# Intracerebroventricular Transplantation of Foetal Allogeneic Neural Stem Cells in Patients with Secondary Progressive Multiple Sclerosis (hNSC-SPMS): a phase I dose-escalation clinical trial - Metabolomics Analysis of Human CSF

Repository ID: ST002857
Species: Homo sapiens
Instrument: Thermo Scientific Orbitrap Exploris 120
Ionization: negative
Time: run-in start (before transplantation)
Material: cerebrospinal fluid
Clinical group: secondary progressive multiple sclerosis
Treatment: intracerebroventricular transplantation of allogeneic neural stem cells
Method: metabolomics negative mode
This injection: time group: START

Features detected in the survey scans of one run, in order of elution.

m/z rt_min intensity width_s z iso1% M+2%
117.0557 0.83 9.2e4 8 - - -
288.9321 0.83 8.9e4 3 - - -
354.9038 0.83 8.9e4 2 - - -
138.9989 0.83 8.7e4 4 - - -
644.8022 0.83 8.6e4 2 - - -
198.9626 0.83 7.9e4 3 - - -
800.7640 0.83 6.7e4 2 - - -
118.9518 0.83 6.1e4 2 - - -
468.8551 0.83 6.0e4 1 - - -
310.9350 0.83 1.0e6 3 1 6 -
376.9067 0.83 6.3e5 2 - - -
100.9856 0.83 5.8e5 11 - - -
190.9550 0.83 5.3e5 3 - - -
416.8992 0.83 4.6e5 2 - - -
220.9446 0.83 3.9e5 4 - - -
188.9393 0.83 3.6e5 4 - - -
334.8962 0.83 3.4e5 2 - - -
482.8711 0.83 3.4e5 2 - - -
400.8679 0.83 3.1e5 2 - - -
268.9244 0.83 3.0e5 2 - - -
326.9090 0.83 2.4e5 3 - - -
294.9036 0.83 2.1e5 3 - - -
296.9193 0.83 2.0e5 2 - - -
304.9399 0.83 1.7e5 4 - - -
440.8605 0.83 1.5e5 2 - - -
344.9323 0.83 1.4e5 3 - - -
652.7894 0.83 1.3e5 1 - - -
368.8935 0.83 1.2e5 3 - - -
694.7994 0.83 1.1e5 2 - - -
362.8912 0.83 1.1e5 2 - - -
450.8968 0.83 1.0e5 3 - - -
180.9521 0.83 7.7e4 4 - - -
230.9475 0.83 7.6e4 3 - - -
176.9837 0.83 7.5e4 4 - - -
734.7350 0.83 7.2e4 1 - - -
299.0809 0.83 6.3e4 29 - - -
162.9601 0.84 1.1e6 4 - - -
228.9318 0.84 8.1e5 3 - - -
222.9368 0.84 3.8e5 4 - - -
262.9293 0.84 2.7e5 4 - - -
